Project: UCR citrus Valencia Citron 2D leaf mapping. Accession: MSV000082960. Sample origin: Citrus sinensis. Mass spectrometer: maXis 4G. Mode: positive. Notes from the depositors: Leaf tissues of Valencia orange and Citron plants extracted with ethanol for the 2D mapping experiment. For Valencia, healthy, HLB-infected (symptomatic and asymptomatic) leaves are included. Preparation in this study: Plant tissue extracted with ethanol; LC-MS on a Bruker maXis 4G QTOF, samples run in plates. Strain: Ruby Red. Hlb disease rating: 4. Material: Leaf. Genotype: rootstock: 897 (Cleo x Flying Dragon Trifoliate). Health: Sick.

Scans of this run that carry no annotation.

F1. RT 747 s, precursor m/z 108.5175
98.0085 (100), 107.0119 (67), 97.0096 (52), 80.9362 (50), 106.0162 (48)

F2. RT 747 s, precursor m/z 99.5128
98.0059 (100), 97.0397 (94), 88.0033 (92), 97.0089 (59), 96.9977 (49), 97.1168 (22)

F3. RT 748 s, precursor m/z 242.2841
242.2825 (100), 172.0841 (6), 160.0940 (5), 75.9486 (5), 220.8615 (5), 230.8662 (5), 202.9988 (5), 116.9720 (4), 197.9896 (4), 113.9367 (4), 162.0925 (3)

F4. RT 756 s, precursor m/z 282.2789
282.2820 (100), 261.9093 (16), 279.9022 (15), 210.8842 (13), 280.1159 (12), 265.2515 (11), 116.9784 (11), 152.1543 (10), 100.0583 (9), 233.8932 (8), 266.2463 (8), 117.0584 (7), 220.8743 (7), 228.8924 (7), 246.9039 (7), 181.1803 (7), 255.1265 (7), 109.1005 (7), 149.1359 (7), 212.1984 (7), 229.8984 (7), 135.1167 (6)

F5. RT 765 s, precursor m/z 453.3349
453.3354 (100), 187.0348 (39), 205.0489 (15), 198.9387 (9), 284.9200 (8), 345.1830 (8), 300.9644 (7), 184.8891 (6), 284.8202 (6), 130.0355 (5), 216.1648 (5), 242.7936 (5), 290.8083 (5), 200.8680 (5), 419.7671 (5), 411.1045 (5), 90.9752 (4), 171.0043 (4), 216.9247 (4), 327.9536 (4), 189.0441 (4), 231.9227 (4)

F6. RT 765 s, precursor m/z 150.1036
150.1023 (100), 133.0762 (15), 108.0681 (15), 132.0509 (14), 134.0422 (13), 82.9447 (12), 111.0677 (9), 135.0520 (7), 113.9456 (5)

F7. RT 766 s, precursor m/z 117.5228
76.9328 (100), 94.9414 (79), 104.9368 (58)

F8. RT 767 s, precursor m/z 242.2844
242.2828 (100), 114.9562 (12), 133.9758 (10), 106.9485 (8), 132.9674 (8), 188.0751 (6), 192.1715 (6), 173.0554 (6), 109.1032 (5), 113.1307 (5), 107.9579 (5), 233.8985 (5), 134.9705 (5), 161.0193 (4)

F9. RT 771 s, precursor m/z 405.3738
405.3719 (100), 90.9781 (8), 139.0751 (8), 167.1076 (6), 153.0992 (6), 403.3010 (6), 127.0785 (5), 181.1239 (5), 309.0277 (5), 403.3755 (5), 279.2317 (5), 281.1746 (5), 138.0463 (5), 254.1488 (5), 397.9762 (5), 95.0162 (4), 162.9117 (4), 238.1790 (4), 133.9784 (4), 142.9816 (4), 171.0377 (4), 349.3046 (4)

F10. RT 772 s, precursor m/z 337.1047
337.1042 (100), 184.8810 (6), 177.9312 (5), 252.8717 (5), 300.8801 (5), 294.9759 (5), 255.8862 (5), 258.8614 (4), 238.0517 (3), 261.2605 (3), 335.1848 (3), 333.1270 (2)

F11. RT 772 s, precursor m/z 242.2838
242.2823 (100), 128.1154 (10), 231.0768 (8), 198.9988 (8), 90.9729 (8), 201.0470 (8), 200.1956 (7), 228.8896 (7), 199.2291 (7), 107.9665 (7), 133.9712 (7), 210.8852 (7), 174.1029 (6), 179.9817 (6), 176.0429 (5), 203.1370 (5), 224.1239 (5), 157.9548 (4), 235.8781 (4)

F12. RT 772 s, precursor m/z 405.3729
405.3740 (100), 403.3544 (21), 238.9065 (10), 390.8025 (9), 265.2186 (8), 90.9758 (8), 195.1321 (8), 153.0882 (8), 320.9137 (7), 137.0623 (7), 127.0740 (6), 141.0885 (6), 193.1202 (5), 337.1126 (5), 349.3116 (5), 223.1661 (5), 202.0419 (5), 80.9493 (4), 109.9647 (4), 236.0868 (4), 109.0657 (4), 237.1851 (4)

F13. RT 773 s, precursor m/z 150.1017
150.1013 (100), 109.0799 (13), 108.0540 (12), 81.0444 (11), 133.1089 (10), 135.0780 (9), 80.9458 (8)

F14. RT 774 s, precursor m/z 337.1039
337.1046 (100), 83.0877 (4), 237.1249 (4), 270.8723 (4), 148.9341 (4), 300.9533 (4), 279.1193 (4), 335.1838 (4), 191.8871 (3), 140.0654 (3), 270.8458 (3), 139.1135 (3), 282.2853 (3), 296.0995 (3), 226.9518 (2), 335.3049 (2), 179.1839 (2), 309.8333 (2), 319.2814 (2), 335.2582 (2)

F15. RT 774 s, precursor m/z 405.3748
405.3726 (100), 153.0908 (16), 337.1012 (12), 403.2451 (12), 217.2005 (9), 262.0453 (7), 378.7782 (7), 237.0614 (7), 139.0781 (7), 218.9172 (7), 85.1001 (6), 195.1364 (6), 321.2808 (6), 403.3588 (6), 321.7065 (6), 121.0650 (5), 279.1427 (5), 90.9801 (5), 181.1290 (5), 192.9086 (5), 227.8716 (5), 240.1523 (5)

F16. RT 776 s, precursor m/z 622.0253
622.0272 (100), 284.8099 (19), 190.8979 (15), 591.4965 (11), 536.1194 (10), 337.1037 (9), 285.9489 (9), 247.9319 (9), 313.2956 (8), 601.5146 (8), 303.2683 (7), 213.1836 (7), 90.9766 (6), 485.8376 (6), 226.9431 (6), 476.0181 (6), 254.9231 (5), 619.5368 (5), 453.8111 (5), 227.9273 (5), 557.2772 (5), 177.0142 (5)

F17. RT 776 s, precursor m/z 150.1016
150.1024 (100), 134.0768 (10), 91.0527 (9), 120.0506 (9), 121.0731 (8), 129.9605 (7), 135.0776 (6), 80.9460 (6), 108.0556 (6), 133.9283 (5), 123.0890 (3)

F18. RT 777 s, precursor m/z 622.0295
622.0290 (100), 540.0042 (10), 620.3716 (10), 132.9867 (7), 532.7497 (7), 574.6326 (7), 184.9374 (6), 208.9163 (6), 619.4218 (6), 350.8128 (6), 477.9915 (6), 618.0238 (6), 200.9476 (6), 584.9240 (6), 618.5975 (6), 618.8115 (6), 308.8450 (5), 393.1559 (5), 183.9604 (5), 224.8757 (5), 204.9772 (5), 226.9531 (5)

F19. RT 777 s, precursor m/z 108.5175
97.0111 (100)

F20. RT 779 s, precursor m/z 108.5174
97.0069 (100)

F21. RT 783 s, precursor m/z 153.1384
153.1416 (100), 135.0517 (11), 143.0332 (10), 115.9658 (8), 109.0840 (7), 112.0576 (6), 125.1063 (5)

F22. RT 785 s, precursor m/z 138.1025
138.1044 (100), 116.9771 (14), 120.0569 (9), 134.9855 (7), 98.0717 (7), 115.9616 (5)

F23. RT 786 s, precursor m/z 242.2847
242.2828 (100), 175.0027 (8), 158.0965 (8), 202.0951 (8), 158.9700 (7), 85.0979 (7), 202.9942 (7), 236.8840 (6), 182.0994 (5), 162.1253 (5), 189.0559 (5), 160.1767 (4)

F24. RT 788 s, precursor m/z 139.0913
139.0899 (100), 116.9725 (45), 111.0662 (32), 119.0269 (31), 78.9309 (28), 105.0434 (25), 118.0279 (24), 97.0720 (23), 118.9680 (19), 123.0691 (19), 98.0554 (16), 98.0962 (16)

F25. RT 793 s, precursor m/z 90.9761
88.0043 (100), 87.9107 (11), 88.0705 (7), 88.1141 (5)

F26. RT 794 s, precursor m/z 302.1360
302.1358 (100), 163.0391 (14), 171.1193 (14), 262.8976 (12), 243.8832 (11), 212.2307 (9), 282.2802 (9), 175.0180 (9), 133.0696 (8), 233.9117 (8), 245.0212 (8), 281.8991 (8), 262.1054 (7), 285.9741 (7), 300.2588 (7), 222.8648 (7), 158.9664 (6), 229.0804 (6), 246.1841 (6), 184.1669 (6), 162.8769 (5), 265.2132 (5)

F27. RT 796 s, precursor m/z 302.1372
302.1363 (100), 274.9927 (12), 119.0514 (11), 150.0297 (11), 205.1335 (11), 211.0846 (11), 280.0539 (11), 89.0580 (10), 262.8848 (10), 281.9048 (10), 128.0118 (9), 136.0714 (9), 175.8919 (9), 259.1936 (8), 216.9243 (8), 223.1647 (8), 179.1802 (7), 263.1437 (7), 184.8797 (6), 212.2103 (5), 259.1526 (5)

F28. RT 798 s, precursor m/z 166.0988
166.1017 (100), 124.0860 (63), 87.0641 (9), 149.0818 (7), 125.0758 (7), 83.0575 (6), 155.9770 (6), 107.0598 (5), 125.0894 (5), 84.0493 (5), 123.0504 (3)

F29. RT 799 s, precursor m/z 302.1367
302.1369 (100), 163.9053 (13), 180.9155 (13), 90.9742 (11), 216.9184 (11), 260.9195 (11), 107.9643 (8), 80.9233 (8), 175.0334 (8), 253.9009 (8), 233.8900 (7), 189.0599 (6), 282.2411 (6), 297.9169 (6), 279.9044 (5), 184.9436 (5)

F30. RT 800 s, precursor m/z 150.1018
150.1023 (100), 124.0800 (21), 111.0902 (11), 123.0545 (11), 84.0800 (8), 108.9058 (8), 122.0823 (8), 133.0744 (8)

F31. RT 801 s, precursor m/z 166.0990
166.0999 (100), 124.0887 (28), 125.0806 (16), 126.0679 (13), 83.0594 (13), 148.0832 (13), 109.0423 (10), 98.0907 (8), 96.9118 (5), 110.0683 (5), 80.9414 (4), 110.0844 (3)

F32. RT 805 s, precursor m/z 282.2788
282.2777 (100), 240.2691 (18), 248.1248 (17), 97.0655 (17), 216.9192 (15), 210.8860 (13), 193.1442 (13), 243.8956 (12), 170.1885 (11), 160.9885 (11), 83.0854 (11), 279.8756 (11), 86.0602 (10), 139.1129 (10), 228.8993 (10), 109.1009 (9), 236.8907 (8), 238.2026 (8), 277.9114 (8), 80.9473 (8), 143.9941 (8), 233.8973 (8)

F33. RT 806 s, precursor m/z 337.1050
337.1051 (100), 319.2973 (5), 335.0902 (4), 208.8957 (4), 319.1138 (4), 255.9060 (3), 298.3167 (3), 314.0391 (3), 335.2176 (2), 80.9456 (2), 244.8559 (2), 334.9839 (2), 270.8676 (2), 292.9889 (2), 322.2236 (2)

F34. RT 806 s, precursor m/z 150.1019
150.1033 (100), 80.9465 (31), 133.0770 (17), 109.0722 (10), 148.0922 (10), 135.0930 (8), 135.9812 (8), 108.0812 (6), 108.9060 (5)

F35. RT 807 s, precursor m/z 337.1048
337.1053 (100), 188.9136 (3), 107.9663 (2), 335.2086 (2), 232.1355 (2), 321.2623 (2), 319.2457 (2), 239.0640 (2), 263.2348 (2), 271.1197 (2), 80.9494 (2), 237.2574 (2), 167.9194 (1), 190.9016 (1), 133.9719 (1), 275.9153 (1), 334.9930 (1), 335.1548 (1), 335.2630 (1), 179.0774 (1), 296.3186 (1), 80.9313 (1)

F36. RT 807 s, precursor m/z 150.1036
150.1035 (100), 110.0781 (19), 123.0594 (11), 83.0606 (9), 122.0960 (9), 108.0524 (8), 80.9505 (7), 107.9677 (6)

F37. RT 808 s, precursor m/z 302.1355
302.1355 (100), 80.9487 (17), 191.1794 (13), 298.9096 (10), 300.1726 (9), 279.9042 (9), 165.1017 (8), 218.8866 (7), 300.1175 (7), 243.1723 (7), 204.8920 (6), 220.8671 (6), 233.0754 (6), 243.9828 (6), 90.9759 (6), 107.9651 (6), 216.9274 (6), 272.1006 (6), 162.9035 (6), 184.1703 (5), 300.1439 (5), 260.1224 (5)

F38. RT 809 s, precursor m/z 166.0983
166.0999 (100), 124.0858 (31), 125.0882 (16), 80.9473 (11), 126.0655 (7), 84.0759 (6), 107.0636 (5), 122.0856 (4), 148.0934 (4), 121.9729 (4), 149.0798 (4), 125.0706 (4), 107.9006 (3), 139.9840 (3), 120.0745 (3), 123.0896 (3), 149.1617 (2)

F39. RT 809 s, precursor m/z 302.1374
302.1383 (100), 113.0579 (20), 132.9906 (12), 213.0905 (12), 216.9258 (12), 252.9139 (11), 198.1908 (10), 201.1168 (9), 80.9449 (9), 220.8492 (9), 249.8694 (9), 297.9000 (9), 200.0587 (7), 261.8924 (7), 186.8818 (6), 188.9294 (6), 254.0058 (6), 300.1633 (6), 82.9522 (6), 135.1217 (6), 162.9097 (5), 245.1048 (5)

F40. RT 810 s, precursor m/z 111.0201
88.0048 (100), 97.0104 (98), 106.0146 (94), 109.0185 (33), 101.0115 (23), 98.0060 (19), 100.0127 (16), 105.9980 (16), 88.9932 (11), 78.9998 (9), 83.9973 (8), 93.0008 (8), 97.1172 (7), 107.0139 (7), 111.0180 (7)

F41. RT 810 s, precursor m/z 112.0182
97.0091 (100), 106.0149 (94), 107.0131 (60), 98.0088 (59), 88.0029 (18), 110.0154 (16), 79.9972 (13), 109.0182 (12), 96.9878 (11), 90.0018 (9), 99.0059 (9), 100.0147 (8), 84.9427 (6), 93.0727 (6), 89.0004 (5)

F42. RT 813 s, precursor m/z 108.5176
80.9388 (100), 98.9480 (63)

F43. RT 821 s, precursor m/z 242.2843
242.2879 (100), 107.9662 (11), 90.9746 (8), 121.1067 (8), 126.0312 (7), 146.9857 (7), 213.1116 (5), 133.9741 (5), 196.9769 (4), 178.9565 (4), 163.0011 (4), 196.1020 (4), 204.1593 (4), 184.8873 (2)

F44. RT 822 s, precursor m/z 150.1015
150.1037 (100), 80.9473 (16), 133.0764 (16), 82.9457 (9), 94.0644 (9), 108.0803 (9), 110.0602 (9), 91.0539 (8), 133.9538 (7), 108.9067 (6), 80.9338 (5)

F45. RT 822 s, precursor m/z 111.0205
97.0094 (100), 109.0182 (81), 106.0153 (43), 98.0062 (30), 100.0099 (26), 88.0038 (20), 89.0048 (17), 97.9890 (15), 101.1110 (15), 84.0479 (14), 105.9995 (11), 107.0125 (10), 101.9952 (7)

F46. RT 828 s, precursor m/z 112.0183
97.0105 (100), 107.0143 (56), 98.0089 (49), 109.0191 (41), 106.0146 (38), 88.0057 (37), 110.0150 (32), 89.0037 (28), 109.0067 (27), 100.0124 (12), 98.0385 (11), 101.0160 (11), 92.9355 (10), 108.9431 (7)

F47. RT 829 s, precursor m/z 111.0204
97.0096 (100), 88.0037 (61), 106.0170 (38), 109.0185 (32), 98.0092 (27), 111.0218 (26), 79.0020 (15), 107.0151 (11), 100.9504 (7)

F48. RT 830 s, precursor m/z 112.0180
106.0160 (100), 98.0061 (58), 99.0089 (54), 97.0104 (52), 88.0038 (52), 109.0177 (31), 100.0168 (24), 79.9939 (24), 103.0933 (23), 107.0119 (20)

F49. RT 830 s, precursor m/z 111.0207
97.0093 (100), 106.0148 (60), 88.0045 (47), 101.0124 (20), 79.0712 (14), 98.0085 (14), 108.0102 (13), 109.0175 (13), 96.0097 (11), 107.0154 (10), 102.8531 (4)

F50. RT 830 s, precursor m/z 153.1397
153.1396 (100), 124.0890 (8), 134.0709 (7), 135.0551 (7), 111.0509 (5), 136.0704 (4), 112.0529 (4), 110.0717 (4), 125.1051 (3), 137.1069 (2)

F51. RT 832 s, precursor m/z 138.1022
138.1008 (100), 122.0839 (10), 118.9095 (7), 120.0835 (7), 110.0688 (6), 96.0762 (5), 119.9554 (5), 80.0476 (5), 107.0586 (5), 121.0848 (5), 123.0803 (5), 116.9709 (5)

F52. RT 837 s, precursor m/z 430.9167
226.9529 (100), 90.9738 (53), 158.9670 (39), 90.9395 (13), 227.9566 (12), 428.2204 (12), 428.3195 (12), 134.0794 (11), 89.0581 (10), 365.1052 (10), 235.0751 (9), 281.1422 (9), 230.0193 (9), 347.2564 (9), 146.9999 (8), 384.7698 (8), 392.9981 (8), 429.3208 (8), 133.0847 (8), 160.8691 (8), 262.0762 (8), 428.9838 (8)

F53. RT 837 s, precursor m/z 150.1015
150.1025 (100), 108.9882 (19), 80.9468 (19), 123.0935 (13), 134.0592 (11), 107.0602 (10), 82.9453 (8), 137.0934 (8), 81.0431 (7), 81.0713 (7), 124.0909 (7), 116.9664 (7), 120.9868 (6)

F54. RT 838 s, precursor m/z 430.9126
226.9536 (100), 90.9768 (54), 158.9655 (49), 170.9607 (13), 262.1986 (11), 429.1271 (11), 264.0485 (11), 429.2866 (11), 429.3681 (10), 129.0723 (9), 216.9850 (9), 296.8646 (9), 329.1743 (9), 165.0692 (9), 428.3362 (8), 184.8868 (8), 320.8657 (8), 390.9131 (8), 428.2641 (8), 107.9678 (8), 284.9980 (8), 384.8663 (8)

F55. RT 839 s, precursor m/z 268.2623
268.2632 (100), 226.2561 (23), 111.1135 (15), 95.0846 (10), 101.0728 (9), 108.9629 (9), 139.1508 (8), 125.0970 (8), 203.0479 (7), 209.1968 (7), 240.1264 (7), 98.9840 (7), 223.1212 (7), 90.9780 (6), 97.1007 (6), 198.8239 (6), 226.2130 (6), 133.9814 (6), 163.1422 (6), 227.2578 (5), 209.2249 (5), 251.1688 (4)

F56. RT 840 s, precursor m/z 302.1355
302.1375 (100), 90.9764 (38), 203.8934 (19), 233.9214 (14), 279.8934 (13), 217.1530 (11), 212.0985 (11), 300.1334 (11), 201.0911 (10), 98.9181 (9), 208.9082 (9), 216.9218 (9), 300.3190 (9), 218.8954 (8), 147.0926 (8), 234.8843 (8), 107.9669 (8), 186.8848 (8), 244.9780 (7), 259.1161 (5), 271.2747 (5), 80.9466 (5)

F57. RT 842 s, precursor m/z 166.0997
166.1005 (100), 124.0861 (22), 125.0833 (20), 148.0936 (19), 83.0603 (14), 149.0687 (12), 126.0816 (11), 80.9479 (11), 139.1045 (11), 123.0945 (7), 107.0850 (7), 137.0988 (7), 81.0710 (6), 84.0426 (6), 127.0487 (6)

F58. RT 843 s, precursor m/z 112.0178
97.0099 (100), 106.0167 (72), 107.0116 (72), 88.0057 (46), 89.0030 (34), 108.0104 (29), 109.0192 (22), 91.0035 (21), 81.0388 (20), 99.0063 (14), 112.0190 (11)

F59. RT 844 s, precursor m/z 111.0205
97.0098 (100), 88.0040 (43), 100.0129 (39), 106.0097 (24), 98.0095 (15), 106.9957 (13), 79.0028 (12), 87.9849 (12), 107.0171 (12), 109.0084 (12)

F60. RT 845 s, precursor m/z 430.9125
226.9527 (100), 90.9769 (33), 158.9642 (21), 362.9238 (10), 415.2565 (9), 227.9574 (9), 198.0739 (8), 428.3111 (7), 429.2787 (7), 162.9181 (7), 230.9671 (6), 109.0757 (6), 211.0963 (6), 307.1207 (6), 374.8795 (6), 129.9810 (6), 429.1891 (6), 429.3143 (6), 158.9222 (5), 429.3719 (5), 374.1064 (5), 279.0172 (5)

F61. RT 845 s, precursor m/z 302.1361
302.1380 (100), 165.0726 (8), 284.1739 (7), 236.9928 (6), 184.8887 (6), 190.0581 (6), 215.0100 (6), 241.1742 (6), 300.1621 (6), 80.9497 (5), 257.1814 (5), 185.1072 (5), 280.9164 (4), 213.0464 (4), 186.8916 (4), 300.2800 (4), 275.1230 (3)

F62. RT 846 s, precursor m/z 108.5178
99.5127 (100), 82.7926 (95), 97.0081 (65), 80.9391 (51)

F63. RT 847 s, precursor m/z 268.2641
268.2655 (100), 226.2505 (16), 226.1337 (9), 123.0406 (9), 225.9707 (8), 132.9906 (7), 207.0815 (7), 114.9804 (7), 224.0831 (7), 266.1580 (7), 140.9728 (7), 138.0681 (6), 211.9931 (5), 201.0260 (3)
